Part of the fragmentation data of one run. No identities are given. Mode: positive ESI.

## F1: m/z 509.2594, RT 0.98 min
Large (>50%)	425.1984
Medium (15-50%)	100.0833 146.0941 426.2024
Small (<15%)	191.0363 203.1230 214.0312 216.0467 252.1807 256.0787 270.0966 271.1053 289.1034 343.1872 348.2051 355.1554 366.2231 369.1660 493.3226 509.2622

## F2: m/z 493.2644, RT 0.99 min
Large (>50%)	343.1903
Medium (15-50%)	344.1939 493.2626
Small (<15%)	341.1739 357.1730

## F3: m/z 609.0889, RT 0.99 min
Large (>50%)	196.0241 214.0359
Medium (15-50%)	171.9854
Small (<15%)	107.0578 150.0135 153.9727 159.9846 162.0696 178.0123 190.0667 197.0278 207.0154 215.0392

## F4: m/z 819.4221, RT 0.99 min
Large (>50%)	150.0685 192.0834 220.0804 405.2327 610.3115
Medium (15-50%)	210.0958 221.0842 334.1568 377.2374 387.1833 406.2363 433.2291 611.3149
Small (<15%)	135.0551 151.0715 164.0855 193.0851 335.1617 373.2091 378.2402 434.2304 437.1886

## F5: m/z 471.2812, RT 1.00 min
Large (>50%)	168.0807
Medium (15-50%)	136.0513 185.1095 321.2074
Small (<15%)	137.0537 151.0523 153.0795 169.0838 322.2116 335.1888

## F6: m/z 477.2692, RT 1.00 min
Large (>50%)	477.2686
Small (<15%)	136.0516 168.0800 185.1088 327.1585 341.1747 343.1899 344.1926 350.2585 437.2338 475.2529

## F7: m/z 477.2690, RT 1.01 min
Large (>50%)	477.2686
Small (<15%)	136.0508 168.0807 185.1091 327.1583 328.1614 341.1751 343.1904 344.1924 437.2370 475.2527

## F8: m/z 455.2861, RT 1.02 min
Large (>50%)	168.0808
Medium (15-50%)	136.0512 185.1087 321.2071
Small (<15%)	79.0220 91.0237 95.0197 105.0411 107.0576 135.0560 153.0801 169.0851 322.2099

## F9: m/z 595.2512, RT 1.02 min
Large (>50%)	263.0541
Medium (15-50%)	161.0360 189.0694 193.0642 261.0931 287.1496 321.1586 363.1143 364.1161 429.1611 463.1682
Small (<15%)	149.0366 156.0794 215.0865 231.0829 243.0841 264.0610 289.1302 315.1480 345.1020 359.1699 595.2582

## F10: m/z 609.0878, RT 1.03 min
Large (>50%)	196.0243 214.0366
Medium (15-50%)	162.0697 171.9868 190.0665
Small (<15%)	134.0718 143.0411 178.0125 192.0832 197.0260 207.0196 210.0965 215.0391 304.1418 347.2258 375.2187

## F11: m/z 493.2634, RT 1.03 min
Large (>50%)	343.1907 493.2637
Medium (15-50%)	357.1700
Small (<15%)	105.0425 130.9756 136.0525 168.0807 185.1105 207.0921 295.1891 309.1395 323.2083 341.1700 344.1934 355.2145 358.1683 359.1862 361.2026 369.1654 411.1813 491.2600 491.3785

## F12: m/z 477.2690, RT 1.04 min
Large (>50%)	477.2688
Small (<15%)	136.0519 168.0808 185.1097 321.1566 323.2232 327.1575 341.1756 342.1798 343.1909 344.1930 350.2613 353.1861 437.2356 448.2619 475.2535

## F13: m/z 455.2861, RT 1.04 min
Large (>50%)	168.0805
Medium (15-50%)	136.0510 185.1096 321.2070
Small (<15%)	79.0212 91.0240 95.0194 107.0571 135.0568 153.0789 169.0842 322.2101

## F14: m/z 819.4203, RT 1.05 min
Large (>50%)	150.0683 192.0831 220.0802 405.2317 610.3112
Medium (15-50%)	334.1564 377.2369 387.1843 406.2351 433.2285 611.3122
Small (<15%)	135.0546 151.0717 164.0860 193.0865 210.0956 221.0843 335.1601 373.2055 378.2417 434.2313 612.3172

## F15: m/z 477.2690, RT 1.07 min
Large (>50%)	477.2687
Small (<15%)	136.0516 168.0804 185.1087 321.1569 322.1618 327.1572 341.1731 342.1807 343.1900 344.1926 353.1858 354.1909 360.2445 446.2869 448.2631 475.2538

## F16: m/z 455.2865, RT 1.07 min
Large (>50%)	168.0808
Medium (15-50%)	136.0511 185.1091 321.2069
Small (<15%)	79.0216 91.0242 95.0190 105.0415 107.0578 135.0556 153.0801 169.0838

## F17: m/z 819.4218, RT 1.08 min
Large (>50%)	150.0686 192.0833 220.0805 405.2317 610.3115
Medium (15-50%)	210.0960 334.1553 377.2359 387.1848 406.2341 433.2291 611.3162
Small (<15%)	151.0717 164.0857 193.0880 221.0836 335.1570 378.2398 407.2361 434.2309 480.2876 612.3214

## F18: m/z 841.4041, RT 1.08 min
Large (>50%)	841.4042
Small (<15%)	321.1531 409.1758 427.2148 429.6819 448.2718 477.2656 480.2856 518.2239 519.2267 520.2306 534.2160 535.2252 579.3537 604.2971 605.3030 606.2965

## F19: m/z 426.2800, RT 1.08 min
Large (>50%)	100.0832 146.0945
Medium (15-50%)	107.0208 133.0768 145.0772 175.1265 203.1231 221.1370
Small (<15%)	95.0558 105.0411 107.0589 109.0735 123.0538 135.0926 137.0731 147.0942 163.0910 179.1233 185.1160 193.1396 239.1505 426.2788

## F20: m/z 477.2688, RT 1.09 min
Large (>50%)	477.2681
Small (<15%)	136.0512 153.0792 168.0811 169.0837 185.1097 321.1575 321.2084 322.1607 323.2245 327.1575 341.1813 342.1832 343.1906 344.1937 345.2028 350.2593 353.1866 360.2428 388.2368 448.2636 475.2527

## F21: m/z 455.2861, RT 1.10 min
Large (>50%)	168.0809
Medium (15-50%)	136.0514 185.1084 321.2063
Small (<15%)	79.0227 91.0242 95.0193 105.0414 107.0579 135.0554 153.0809 169.0840 322.2125 452.2994

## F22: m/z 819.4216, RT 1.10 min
Large (>50%)	150.0687 192.0839 220.0805 334.1554 405.2316 610.3124
Medium (15-50%)	377.2350 387.1836 406.2361 433.2294 611.3171
Small (<15%)	151.0716 164.0864 193.0868 210.0962 221.0838 335.1606 373.2079 378.2397 388.1863 434.2334 480.2878

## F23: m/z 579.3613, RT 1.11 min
Large (>50%)	420.2300 579.3600
Medium (15-50%)	452.2572 547.3345
Small (<15%)	114.1011 178.0285 292.1784 421.2349 434.2463 453.2608 548.3370

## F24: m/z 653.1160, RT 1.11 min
Large (>50%)	174.0014 196.0243 214.0363
Medium (15-50%)	216.0159
Small (<15%)	127.9911 170.0048 178.0128 197.0267 215.0390 362.0751 404.0858 440.0645 442.0638 653.1118

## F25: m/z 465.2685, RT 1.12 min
Large (>50%)	465.2681
Medium (15-50%)	343.1903
Small (<15%)	329.1744 330.1767 344.1932 463.2531

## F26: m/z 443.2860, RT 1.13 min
Large (>50%)	136.0513 168.0810 185.1092
Medium (15-50%)	307.1903 321.2074
Small (<15%)	137.0548 153.0798 169.0844 186.1124 308.1932 322.2111

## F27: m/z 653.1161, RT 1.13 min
Large (>50%)	196.0242 214.0368
Medium (15-50%)	174.0014 216.0161
Small (<15%)	127.9909 178.0108 197.0271 198.0223 207.0163 215.0389 362.0760 404.0889 440.0663 653.1143

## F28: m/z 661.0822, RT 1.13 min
Large (>50%)	410.0741 625.1047
Medium (15-50%)	164.0853 290.1281 412.0721 626.1077 627.1060 661.0785
Small (<15%)	99.0164 165.0914 196.0239 411.0764 413.0734 468.0606 470.0656 628.1092

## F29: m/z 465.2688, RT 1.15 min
Large (>50%)	465.2680
Medium (15-50%)	343.1905
Small (<15%)	168.0808 329.1740 330.1762 344.1943 463.2542

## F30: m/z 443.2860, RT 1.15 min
Large (>50%)	136.0512 168.0810
Medium (15-50%)	185.1091 307.1908 321.2069
Small (<15%)	137.0548 153.0796 169.0846 186.1115 308.1940 322.2105

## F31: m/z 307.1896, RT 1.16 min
Large (>50%)	136.0517 168.0805
Small (<15%)	81.0372 91.0259 93.0395 95.0573 108.0531 150.0697 153.0806 169.0840 185.1087

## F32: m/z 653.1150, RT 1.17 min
Large (>50%)	196.0243 214.0366
Medium (15-50%)	171.9862 174.0011 216.0171
Small (<15%)	107.0563 171.0358 178.0119 197.0283 207.0151 213.9997 215.0394 362.0729 404.0867 427.0530 440.0640 653.1126

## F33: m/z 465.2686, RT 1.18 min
Large (>50%)	465.2683
Medium (15-50%)	343.1902
Small (<15%)	168.0813 329.1741 330.1765 344.1942 345.1933 463.2503

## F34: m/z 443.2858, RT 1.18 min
Large (>50%)	136.0511 168.0809
Medium (15-50%)	185.1090 307.1900 321.2074
Small (<15%)	137.0545 153.0800 169.0846 186.1132 308.1941 322.2112

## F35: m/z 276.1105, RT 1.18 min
Large (>50%)	99.0149 150.0690
Small (<15%)	91.0258 100.0183 105.0367 115.0265 134.0346 135.0431 151.0728

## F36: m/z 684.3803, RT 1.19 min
Large (>50%)	150.0686 276.1106
Medium (15-50%)	99.0148 277.1137 403.2160
Small (<15%)	151.0719 224.1484 248.1142 404.2189

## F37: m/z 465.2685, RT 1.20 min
Large (>50%)	465.2679
Medium (15-50%)	343.1903
Small (<15%)	329.1743 330.1774 344.1930 463.2501

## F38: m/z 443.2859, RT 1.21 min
Large (>50%)	136.0514 168.0809
Medium (15-50%)	185.1093 307.1908 321.2070
Small (<15%)	137.0550 153.0797 169.0842 186.1122 308.1937

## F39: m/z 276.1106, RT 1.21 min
Large (>50%)	99.0147 150.0683
Small (<15%)	91.0227 100.0182 135.0431 151.0708 274.2566

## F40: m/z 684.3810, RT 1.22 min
Large (>50%)	150.0685 276.1106
Medium (15-50%)	99.0148 248.1137 277.1137 403.2167
Small (<15%)	151.0721 404.2199 530.3190

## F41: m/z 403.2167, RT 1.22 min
Large (>50%)	150.0684
Medium (15-50%)	99.0143 276.1122
Small (<15%)	115.9325 151.0711 164.0839 248.1145 400.2753 401.2814

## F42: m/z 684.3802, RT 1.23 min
Large (>50%)	150.0687 276.1106
Medium (15-50%)	99.0149 248.1139 277.1143 403.2169
Small (<15%)	151.0721 164.0857 249.1170 404.2207 530.3197

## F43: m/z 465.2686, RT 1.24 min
Large (>50%)	465.2683
Small (<15%)	136.0536 168.0816 185.1096 323.2242 329.1736 330.1763 341.1732 343.1908 344.1914 390.2576 463.2546

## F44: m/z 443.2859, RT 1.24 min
Large (>50%)	136.0510 168.0806
Medium (15-50%)	185.1092 307.1902 321.2064
Small (<15%)	137.0561 153.0801 169.0839 186.1120 308.1936 441.2715

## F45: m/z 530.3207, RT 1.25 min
Large (>50%)	164.0854 248.1136 276.1105
Medium (15-50%)	150.0684 249.1164 403.2161
Small (<15%)	99.0143 224.1490 277.1140 404.2193

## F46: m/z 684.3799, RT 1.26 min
Large (>50%)	248.1137 276.1105
Medium (15-50%)	150.0685 164.0855 277.1138 403.2163 530.3191
Small (<15%)	99.0148 156.0794 249.1174 404.2194 531.3226

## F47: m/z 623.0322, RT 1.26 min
Large (>50%)	540.0042 623.0312
Medium (15-50%)	393.9639 455.9832 475.9896 477.9853 558.0143
Small (<15%)	269.9237 289.9308 290.9144 329.9487 331.9439 351.9516 353.9464 395.9584 413.9715 415.9666 457.9788 478.9848 541.0068

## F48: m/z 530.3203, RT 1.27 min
Large (>50%)	248.1134 276.1099
Medium (15-50%)	164.0857 403.2150
Small (<15%)	150.0688 156.0792 165.0897 249.1173 277.1144 404.2188

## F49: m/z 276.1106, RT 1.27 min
Large (>50%)	99.0142 150.0683 164.0859
Small (<15%)	113.0306 119.0594 121.0394 135.0415 149.0620 151.0749 161.1100 165.0885 167.0645 274.2609

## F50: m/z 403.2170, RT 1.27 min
Large (>50%)	164.0854
Medium (15-50%)	150.0685 248.1134
Small (<15%)	99.0149 121.0382 165.0894 249.1158 276.1111 400.2766 401.2814

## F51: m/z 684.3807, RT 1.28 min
Large (>50%)	248.1138 276.1104 403.2164
Medium (15-50%)	164.0856 249.1172 277.1139 530.3201
Small (<15%)	150.0684 156.0797 404.2198 531.3235

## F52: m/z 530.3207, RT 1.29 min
Large (>50%)	164.0857 248.1138 276.1107
Medium (15-50%)	249.1180 403.2166
Small (<15%)	165.0888 224.1490 277.1144 404.2178 530.3209

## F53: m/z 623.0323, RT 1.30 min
Large (>50%)	540.0041 623.0320
Medium (15-50%)	393.9641 455.9832 475.9903 477.9859 558.0150
Small (<15%)	269.9236 289.9314 331.9442 351.9513 395.9609 413.9724 415.9662 457.9773 478.9841 541.0064

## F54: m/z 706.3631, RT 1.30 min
Large (>50%)	706.3620
Small (<15%)	265.1146 292.1054 431.2411 432.2419 486.2482 500.2641 501.2690 622.3397 623.3438 624.3454

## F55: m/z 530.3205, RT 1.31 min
Large (>50%)	164.0858 248.1138 276.1106
Medium (15-50%)	403.2151
Small (<15%)	165.0894 249.1175 277.1133 404.2194

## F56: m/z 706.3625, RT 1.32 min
Large (>50%)	706.3618
Small (<15%)	273.0891 431.2395 432.2475 500.2660 501.2740 622.3406 623.3416 624.3405

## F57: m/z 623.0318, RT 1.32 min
Large (>50%)	540.0045 623.0319
Medium (15-50%)	393.9638 475.9907 477.9855 558.0160
Small (<15%)	289.9318 331.9441 351.9514 353.9460 413.9720 415.9668 455.9834 457.9788 478.9847 541.0070

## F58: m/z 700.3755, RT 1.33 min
Large (>50%)	264.1099 292.1061 419.2118
Medium (15-50%)	149.0370 293.1093 420.2150 546.3145
Small (<15%)	121.0382 164.0856 265.1138 306.1230 547.3177

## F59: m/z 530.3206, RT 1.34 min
Large (>50%)	164.0856 248.1139
Medium (15-50%)	249.1164 276.1109 403.2167
Small (<15%)	165.0891 224.1485 277.1138 404.2165

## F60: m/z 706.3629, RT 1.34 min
Large (>50%)	706.3622
Small (<15%)	431.2407 500.2649 501.2751 622.3386 623.3420 624.3419

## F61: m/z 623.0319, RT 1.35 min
Large (>50%)	540.0042 623.0322
Medium (15-50%)	393.9639 455.9837 475.9915 477.9860 558.0154
Small (<15%)	289.9324 290.9167 331.9444 351.9503 413.9716 415.9671 457.9798 541.0074

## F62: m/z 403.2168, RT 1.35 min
Large (>50%)	164.0857 248.1147
Small (<15%)	121.0380 165.0898 190.0668 249.1190 276.1144 307.1263 309.1647 325.1366 327.1741 400.2755 401.2768

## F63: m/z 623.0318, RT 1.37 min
Large (>50%)	540.0043 623.0320
Medium (15-50%)	393.9642 455.9835 475.9900 477.9859 558.0157
Small (<15%)	269.9244 287.9371 289.9320 290.9162 329.9488 331.9447 351.9516 353.9477 373.9572 395.9604 413.9711 415.9677 457.9785 478.9852 541.0063

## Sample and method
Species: Moorena bouillonii
Acquired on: impact HD
Study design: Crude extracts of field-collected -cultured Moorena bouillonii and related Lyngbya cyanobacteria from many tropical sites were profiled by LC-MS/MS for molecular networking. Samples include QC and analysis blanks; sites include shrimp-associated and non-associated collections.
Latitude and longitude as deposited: 13.44 N, 144.64 E
Extract: dichloromethane-methanol (2:1)
Material: cyanobacterial biomass
Setting: Guam
Shrimp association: shrimp
Project: Moorena bouillonii extracts
Repository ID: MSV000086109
